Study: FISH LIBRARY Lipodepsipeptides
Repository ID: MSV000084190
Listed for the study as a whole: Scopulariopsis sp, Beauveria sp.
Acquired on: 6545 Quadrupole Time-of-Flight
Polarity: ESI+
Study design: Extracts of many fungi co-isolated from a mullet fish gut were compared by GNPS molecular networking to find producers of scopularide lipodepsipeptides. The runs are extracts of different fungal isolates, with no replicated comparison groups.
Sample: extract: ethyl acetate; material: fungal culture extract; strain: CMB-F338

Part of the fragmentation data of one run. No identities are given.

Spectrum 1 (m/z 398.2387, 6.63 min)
398.2392 [999]; 73.0277 [153]; 137.0591 [151]; 274.0931 [75]; 225.1060 [66]; 382.2089 [32]; 370.3496 [24]; 123.0350 [17]; 137.0808 [15]; 311.1789 [10]

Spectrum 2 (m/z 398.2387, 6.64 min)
353.2214 [999]; 57.0720 [662]; 73.0262 [485]; 328.1915 [333]; 198.0876 [313]; 382.2019 [307]; 129.9814 [202]; 200.1397 [123]

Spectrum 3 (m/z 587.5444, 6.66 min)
587.5457 [999]; 570.4623 [60]; 85.0297 [52]; 319.1404 [40]; 544.4315 [34]; 562.0673 [32]; 85.1034 [30]; 572.5085 [29]; 82.0451 [24]; 149.1307 [21]; 292.2321 [15]

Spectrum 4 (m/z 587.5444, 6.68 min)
587.5447 [999]; 400.3819 [170]; 397.3172 [40]; 158.1210 [30]; 419.2421 [28]; 519.2511 [20]; 544.3430 [19]

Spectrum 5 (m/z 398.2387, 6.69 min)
398.2395 [999]; 295.1855 [154]; 59.0499 [152]; 129.9923 [57]; 233.0925 [52]; 297.2409 [31]

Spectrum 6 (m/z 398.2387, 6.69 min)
398.2396 [999]; 314.1802 [58]; 90.9766 [37]; 382.2074 [31]

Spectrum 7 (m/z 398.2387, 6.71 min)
398.2404 [999]; 73.0275 [160]; 185.1124 [103]; 85.9964 [90]; 90.9754 [90]; 91.0531 [70]; 391.7498 [69]; 383.2181 [63]; 89.0196 [61]; 258.0849 [38]

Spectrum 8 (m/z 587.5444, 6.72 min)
587.5462 [999]; 59.0490 [90]; 58.0719 [75]; 193.0805 [68]; 560.5568 [60]; 90.9743 [58]; 415.2188 [54]; 451.0398 [52]; 129.9843 [45]; 558.0748 [35]; 565.8751 [24]; 559.0692 [23]; 308.3845 [19]; 323.1617 [18]

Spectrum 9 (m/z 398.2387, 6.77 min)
398.2427 [999]; 254.1384 [57]; 382.2234 [51]; 137.0559 [36]; 67.0146 [34]; 129.9856 [20]; 325.1887 [14]

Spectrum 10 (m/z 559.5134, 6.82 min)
559.5143 [999]; 133.0885 [155]; 515.3195 [135]; 59.0472 [97]; 64.9786 [94]; 343.1754 [88]; 253.1395 [81]; 227.1327 [70]; 428.2701 [68]; 516.3185 [49]; 457.2899 [49]; 196.0044 [47]; 113.0965 [35]; 458.2953 [32]; 506.0282 [31]; 516.5228 [29]; 544.4664 [28]; 313.1281 [27]; 184.0784 [27]; 351.2848 [25]; 517.5688 [25]; 513.3686 [16]

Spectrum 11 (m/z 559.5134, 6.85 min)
559.5134 [999]; 515.3485 [74]; 457.2817 [74]; 515.3253 [73]; 191.0779 [67]; 542.5573 [66]; 183.0660 [64]; 64.9791 [59]; 391.0187 [58]; 282.2802 [50]; 361.1388 [45]; 158.9609 [40]; 73.0297 [38]; 333.1449 [35]; 516.3260 [31]; 412.2794 [13]; 357.1800 [11]

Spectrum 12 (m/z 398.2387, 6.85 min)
398.2369 [999]; 85.9951 [111]; 82.0635 [107]; 95.0818 [83]; 384.9508 [73]; 213.1246 [70]; 283.1536 [59]; 383.2188 [43]; 382.2073 [33]; 90.9734 [29]; 175.1157 [25]

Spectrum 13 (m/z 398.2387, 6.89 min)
398.2393 [999]; 58.9281 [181]; 67.0146 [162]; 243.1882 [74]; 326.1903 [71]; 90.9749 [63]; 320.1175 [49]; 301.3167 [39]; 281.8059 [36]; 313.1764 [19]; 383.2183 [15]

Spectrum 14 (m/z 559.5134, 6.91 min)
559.5143 [999]; 515.3148 [453]; 70.0928 [271]; 433.3502 [111]; 361.3811 [106]; 69.0712 [84]; 513.3519 [82]; 149.1055 [75]; 544.4851 [68]; 208.1647 [67]; 445.2709 [63]; 459.2874 [56]; 557.0352 [46]; 398.0234 [46]; 542.4587 [44]; 515.5349 [38]; 458.0642 [36]; 516.3411 [32]; 513.7123 [32]; 310.2450 [26]; 556.2262 [19]; 266.2098 [17]

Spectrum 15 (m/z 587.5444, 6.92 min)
587.5455 [999]; 57.0675 [54]; 304.0408 [21]; 298.2137 [16]; 269.1845 [15]; 585.6879 [7]

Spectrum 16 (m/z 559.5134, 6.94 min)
559.5124 [999]; 457.2850 [77]; 191.0537 [72]; 281.2882 [70]; 513.3641 [63]; 516.3119 [60]; 162.9968 [57]; 137.0633 [51]; 507.8324 [50]; 515.3268 [42]; 458.2807 [34]; 556.0305 [33]; 411.2799 [31]; 183.0540 [25]; 69.0671 [18]; 399.2179 [14]; 372.2594 [6]; 556.7989 [5]

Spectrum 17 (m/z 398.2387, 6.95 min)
398.2389 [999]; 382.2079 [106]; 90.9720 [91]; 73.0266 [74]; 95.0317 [68]; 219.2070 [12]

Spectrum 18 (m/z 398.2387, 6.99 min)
398.2392 [999]; 294.8062 [146]; 270.0757 [128]; 339.2056 [117]; 81.0660 [85]; 216.1620 [50]; 295.1823 [30]; 329.1947 [23]

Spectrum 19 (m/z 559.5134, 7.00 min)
559.5150 [999]; 87.0461 [127]; 146.0919 [85]; 515.3113 [84]; 281.2645 [83]; 516.3236 [79]; 175.9727 [73]; 91.0527 [48]; 473.3015 [41]; 137.0593 [39]; 457.2686 [37]; 300.1580 [37]; 513.3287 [35]; 469.3079 [32]; 289.1353 [32]; 379.2187 [31]; 507.3299 [18]; 513.3679 [15]; 335.2115 [13]

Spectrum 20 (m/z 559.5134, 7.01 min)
559.5161 [999]; 515.3236 [92]; 357.1943 [63]; 220.0168 [56]; 458.2881 [54]; 82.0762 [51]; 281.3047 [40]; 537.3572 [38]; 516.3519 [26]; 516.3112 [25]; 418.8123 [20]; 427.2825 [19]; 513.1105 [16]; 557.9427 [11]; 556.0587 [10]; 469.3164 [9]

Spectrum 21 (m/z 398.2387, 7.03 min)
398.2365 [999]; 313.1700 [153]; 90.9727 [147]; 259.1470 [139]; 129.9824 [121]; 196.0887 [120]; 176.1428 [85]; 97.0272 [78]; 383.2083 [58]; 296.2026 [42]; 280.7655 [34]

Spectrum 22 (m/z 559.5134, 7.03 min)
559.5103 [999]; 67.0116 [243]; 283.2800 [114]; 516.3187 [93]; 517.3103 [78]; 110.0317 [71]; 182.1243 [64]; 415.2938 [60]; 282.2740 [59]; 350.2934 [52]; 536.8506 [48]; 513.3721 [47]; 515.3115 [42]; 457.2798 [36]; 514.2969 [32]; 556.6586 [25]; 542.4573 [20]; 557.1727 [15]; 557.0339 [8]; 535.4014 [8]; 557.9075 [7]

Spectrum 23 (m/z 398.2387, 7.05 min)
398.2401 [999]; 58.0706 [249]; 369.0950 [63]; 243.1918 [58]; 396.3434 [29]

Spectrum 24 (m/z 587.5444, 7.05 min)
587.5497 [999]; 122.0931 [105]; 253.0876 [100]; 64.9758 [94]; 275.1041 [77]; 536.3912 [67]; 450.3873 [54]; 242.2814 [38]; 562.2212 [36]; 572.5733 [33]; 446.2395 [29]; 545.3849 [28]; 544.2320 [6]

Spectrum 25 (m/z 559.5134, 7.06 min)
559.5176 [999]; 515.3152 [194]; 398.2816 [152]; 446.1038 [129]; 457.2695 [117]; 251.1566 [95]; 109.0272 [70]; 516.3169 [67]; 137.1288 [56]; 411.2619 [52]; 164.0010 [46]; 293.2102 [42]; 469.3077 [36]; 162.1244 [34]; 68.9922 [33]; 446.2420 [32]; 226.1180 [26]; 415.3584 [26]; 517.7015 [24]; 441.1075 [21]; 516.3427 [16]; 519.0990 [6]

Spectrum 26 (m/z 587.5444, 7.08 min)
587.5471 [999]; 127.0024 [85]; 83.0838 [83]; 544.4427 [74]; 507.8299 [63]; 227.1149 [59]; 553.1565 [50]; 573.0959 [50]; 143.0710 [44]; 432.3209 [39]; 80.9504 [36]; 503.4292 [30]; 242.1959 [22]; 218.9132 [21]; 514.1349 [14]

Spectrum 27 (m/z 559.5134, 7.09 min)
559.5170 [999]; 281.2946 [212]; 348.2652 [124]; 132.9866 [123]; 183.0598 [116]; 278.2125 [105]; 458.2845 [95]; 282.2755 [92]; 90.9747 [87]; 193.1973 [81]; 515.3052 [78]; 513.3752 [75]; 261.2179 [68]; 400.2504 [61]; 329.2965 [51]; 234.2235 [42]; 362.8619 [34]; 516.3117 [27]; 226.0096 [12]

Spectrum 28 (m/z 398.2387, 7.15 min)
398.2380 [999]; 57.0346 [127]; 73.0247 [81]; 286.2451 [70]; 91.0563 [63]; 196.0921 [61]; 173.1308 [46]; 236.8092 [30]; 311.1798 [11]

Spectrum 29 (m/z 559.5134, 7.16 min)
559.5101 [999]; 128.1022 [81]; 515.3130 [79]; 153.0007 [73]; 90.9767 [71]; 513.3596 [62]; 139.0728 [57]; 399.2238 [52]; 459.3751 [43]; 469.3139 [40]; 415.2298 [40]; 516.2770 [39]; 362.2873 [34]; 459.2855 [31]; 516.3318 [30]; 475.3935 [26]; 140.0422 [26]; 517.0315 [25]; 411.2866 [24]; 87.0427 [20]; 434.3802 [15]

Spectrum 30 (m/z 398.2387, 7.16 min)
398.2432 [999]; 73.0260 [168]; 67.0148 [124]; 195.9939 [114]; 251.1471 [46]; 382.2022 [40]; 185.0513 [37]; 313.1768 [16]

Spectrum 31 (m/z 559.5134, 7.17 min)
515.3177 [999]; 81.0684 [536]; 516.3524 [485]; 516.3104 [408]; 111.1161 [379]; 281.2964 [379]; 93.0676 [305]; 110.0370 [300]; 457.2823 [283]; 376.3108 [255]; 282.2120 [191]; 504.9455 [151]; 458.2762 [94]; 292.3618 [84]; 411.2826 [68]; 514.3414 [67]; 324.2632 [56]

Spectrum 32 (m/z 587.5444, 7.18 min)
587.5476 [999]; 250.1958 [73]; 192.0212 [60]; 297.1625 [54]; 542.3551 [22]; 550.5350 [16]; 585.7313 [14]; 585.0202 [14]; 585.3214 [8]

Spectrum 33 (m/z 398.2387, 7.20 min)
91.0540 [999]; 90.9767 [765]; 57.0344 [590]; 385.2538 [452]; 271.2258 [359]; 85.9985 [232]; 396.0840 [147]

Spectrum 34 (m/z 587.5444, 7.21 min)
587.5460 [999]; 309.3281 [96]; 229.1817 [91]; 483.3594 [69]; 165.1639 [46]; 333.2654 [45]; 569.5999 [30]; 210.1362 [27]; 125.0960 [15]

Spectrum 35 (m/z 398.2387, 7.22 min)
398.2397 [999]; 73.0249 [93]; 85.9956 [92]; 340.2000 [54]; 313.1778 [28]; 368.1967 [24]; 311.6898 [18]

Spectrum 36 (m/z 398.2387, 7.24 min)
398.2391 [999]; 382.2174 [67]; 85.9948 [58]; 311.2952 [58]; 383.2081 [42]; 383.9246 [28]; 204.9549 [23]

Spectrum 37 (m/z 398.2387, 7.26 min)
398.2432 [999]; 357.1770 [155]; 285.1465 [119]; 356.2397 [67]; 73.0260 [59]; 313.1691 [41]; 177.0930 [38]; 129.9893 [29]

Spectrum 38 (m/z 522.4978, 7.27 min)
522.5002 [999]; 440.4133 [87]; 465.4125 [79]; 242.1841 [77]; 97.0642 [72]; 173.1191 [65]; 230.1922 [60]; 257.2087 [52]; 464.4236 [52]; 339.2762 [48]; 339.2293 [44]; 55.0513 [41]; 268.2946 [41]; 256.1988 [41]; 263.1643 [40]; 410.3693 [38]; 411.3949 [34]; 406.3508 [32]; 159.1006 [29]; 310.2586 [29]; 129.9918 [27]; 172.1135 [26]

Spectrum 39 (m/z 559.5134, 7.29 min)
559.5143 [999]; 515.3170 [176]; 457.2738 [105]; 89.0579 [86]; 541.4620 [54]; 232.9789 [53]; 67.0524 [43]; 269.2078 [42]; 516.3047 [40]; 162.9892 [36]; 292.1638 [30]; 266.0679 [28]; 213.9938 [24]; 517.6547 [22]; 400.0755 [22]; 544.4700 [19]; 72.9687 [19]; 556.8804 [19]; 168.9845 [14]

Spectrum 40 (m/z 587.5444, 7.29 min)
587.5472 [999]; 176.1412 [45]; 472.3159 [43]; 127.0363 [42]; 404.3401 [36]; 83.0918 [34]; 543.3452 [33]; 451.3922 [33]; 543.3823 [23]; 468.7752 [22]; 559.1241 [22]; 545.2896 [20]; 584.2750 [7]

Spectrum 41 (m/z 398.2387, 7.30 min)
398.2398 [999]; 241.1064 [114]; 91.0539 [89]; 313.1822 [78]; 87.0400 [56]; 357.2126 [49]

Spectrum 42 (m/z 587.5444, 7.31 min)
587.5464 [999]; 291.2294 [96]; 92.0537 [65]; 478.2088 [58]; 57.0335 [47]; 432.4557 [41]; 570.5101 [28]; 572.5168 [19]; 252.1414 [18]

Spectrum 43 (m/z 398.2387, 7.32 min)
398.2406 [999]; 236.8010 [109]; 67.0547 [92]; 383.2445 [90]; 358.0570 [52]; 353.2557 [47]; 313.8191 [36]; 157.1018 [18]

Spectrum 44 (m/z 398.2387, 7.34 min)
398.2383 [999]; 272.2327 [61]

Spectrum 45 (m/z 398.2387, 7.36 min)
398.2422 [999]; 188.8095 [116]; 91.0532 [73]; 81.0309 [50]; 120.8825 [44]; 168.8641 [44]; 382.2021 [41]; 384.2173 [39]; 383.2166 [39]; 90.9812 [36]; 174.1257 [29]; 353.2255 [7]

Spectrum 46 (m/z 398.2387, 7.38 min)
398.2445 [999]; 86.0025 [300]; 354.2164 [225]; 55.0528 [202]; 238.8175 [143]; 177.1061 [124]; 325.1803 [84]; 313.1704 [55]; 385.2092 [39]

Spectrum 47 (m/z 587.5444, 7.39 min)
587.5477 [999]; 110.1073 [105]; 296.2483 [65]; 69.0696 [64]; 541.3339 [49]; 405.2394 [43]; 87.0430 [42]; 565.8688 [32]; 429.2792 [32]; 466.4521 [31]

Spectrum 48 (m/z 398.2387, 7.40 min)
398.2422 [999]; 302.1265 [128]; 313.0855 [120]; 295.1894 [12]

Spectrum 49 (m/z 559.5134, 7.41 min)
559.5171 [999]; 515.3146 [122]; 505.4561 [71]; 516.3148 [53]; 457.2639 [45]; 473.2877 [37]; 474.3040 [26]; 411.3102 [24]; 458.3039 [20]; 198.1340 [16]; 469.3098 [14]; 415.9668 [14]; 142.1223 [12]; 427.1186 [10]; 82.9477 [9]

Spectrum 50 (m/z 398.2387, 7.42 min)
398.2381 [999]; 85.9954 [260]; 133.1028 [82]; 90.9777 [63]; 109.0990 [61]; 353.2200 [37]; 355.9269 [30]; 129.9887 [28]; 258.2198 [17]

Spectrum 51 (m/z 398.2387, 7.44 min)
398.2426 [999]; 382.2059 [230]; 87.0418 [61]; 104.1431 [28]

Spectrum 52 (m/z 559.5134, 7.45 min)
559.5148 [999]; 148.9086 [145]; 457.2734 [137]; 516.3185 [100]; 83.0829 [100]; 173.1236 [92]; 501.4296 [83]; 195.0965 [82]; 544.4762 [76]; 110.0325 [75]; 515.3140 [73]; 392.2897 [71]; 256.2068 [49]; 557.4211 [48]; 224.1457 [46]; 557.5751 [36]; 533.7480 [19]; 467.5577 [15]; 60.0809 [15]; 411.2872 [13]; 74.0082 [12]

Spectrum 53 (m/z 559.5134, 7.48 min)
559.5155 [999]; 95.0868 [120]; 515.3159 [87]; 139.0714 [67]; 82.0634 [64]; 218.9300 [53]; 469.3175 [46]; 411.2754 [39]; 516.3287 [38]; 547.5058 [38]; 378.3055 [37]; 534.5011 [33]; 457.2755 [30]; 537.8680 [22]; 557.9109 [17]; 302.2651 [10]

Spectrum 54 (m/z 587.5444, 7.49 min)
587.5507 [999]; 251.0068 [155]; 207.0666 [103]; 566.3737 [75]; 473.2922 [70]; 565.3959 [49]; 571.5014 [45]; 572.5164 [32]; 584.2767 [24]; 89.0592 [23]; 471.4623 [21]; 417.1733 [17]; 571.3735 [13]

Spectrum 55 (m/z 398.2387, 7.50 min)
398.2440 [999]; 313.1776 [101]; 69.0711 [80]; 67.0149 [79]; 129.9856 [78]; 286.2557 [66]; 383.2538 [57]; 382.2228 [47]; 158.0926 [43]; 314.1805 [40]; 383.2162 [34]; 370.0973 [28]

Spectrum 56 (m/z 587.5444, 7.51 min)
587.5464 [999]; 273.1320 [151]; 274.1533 [99]; 495.6844 [71]; 566.3779 [35]; 402.1235 [25]; 585.6826 [17]; 274.1734 [16]; 317.0935 [6]

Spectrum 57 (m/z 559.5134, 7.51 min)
559.5167 [999]; 67.0154 [189]; 403.1656 [114]; 515.3185 [107]; 516.3115 [106]; 457.2798 [94]; 411.2679 [87]; 514.5365 [66]; 503.8014 [62]; 199.1379 [60]; 513.3679 [55]; 167.0629 [42]; 476.5348 [20]; 518.4752 [16]

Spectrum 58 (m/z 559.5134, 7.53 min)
559.5204 [999]; 515.3150 [92]; 516.3198 [78]; 445.2342 [69]; 281.2953 [59]; 82.9443 [56]; 517.3232 [51]; 90.0475 [51]; 545.4788 [44]; 307.3171 [44]; 446.2179 [42]; 542.4678 [39]; 471.3325 [29]; 271.2259 [26]; 515.4707 [25]; 516.9716 [23]; 252.1713 [21]; 347.2781 [21]; 119.0823 [16]; 304.9277 [14]; 516.5581 [13]

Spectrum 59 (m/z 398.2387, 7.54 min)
398.2429 [999]; 107.0803 [155]; 73.0279 [121]; 95.0891 [63]; 256.1902 [55]; 342.1291 [22]

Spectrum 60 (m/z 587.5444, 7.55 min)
587.5469 [999]; 107.9634 [128]; 71.0835 [82]; 270.2364 [77]; 485.3007 [48]; 58.0617 [42]; 568.3535 [39]; 504.2855 [36]; 393.7305 [31]; 209.0782 [26]; 585.5221 [5]

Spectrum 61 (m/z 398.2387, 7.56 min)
398.2441 [999]; 85.9953 [149]; 272.2461 [112]; 313.1761 [79]; 382.2018 [73]; 329.2230 [68]; 311.1782 [33]

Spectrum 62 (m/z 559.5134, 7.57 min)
559.5155 [999]; 515.3213 [132]; 110.0339 [78]; 162.9676 [73]; 265.1772 [54]; 516.3492 [49]; 249.1492 [48]; 185.0653 [38]; 471.3327 [38]; 504.2971 [36]; 474.3712 [30]; 400.2417 [29]; 457.2958 [29]; 226.1181 [27]; 281.2942 [22]; 162.9979 [22]; 399.9531 [22]; 457.2698 [19]; 423.3099 [19]; 341.1831 [18]; 209.0860 [17]; 516.3200 [16]

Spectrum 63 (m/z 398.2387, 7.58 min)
398.2384 [999]; 116.9945 [156]; 90.9864 [96]; 58.0717 [52]; 267.0835 [51]; 162.9965 [46]; 283.2617 [39]; 339.2104 [27]
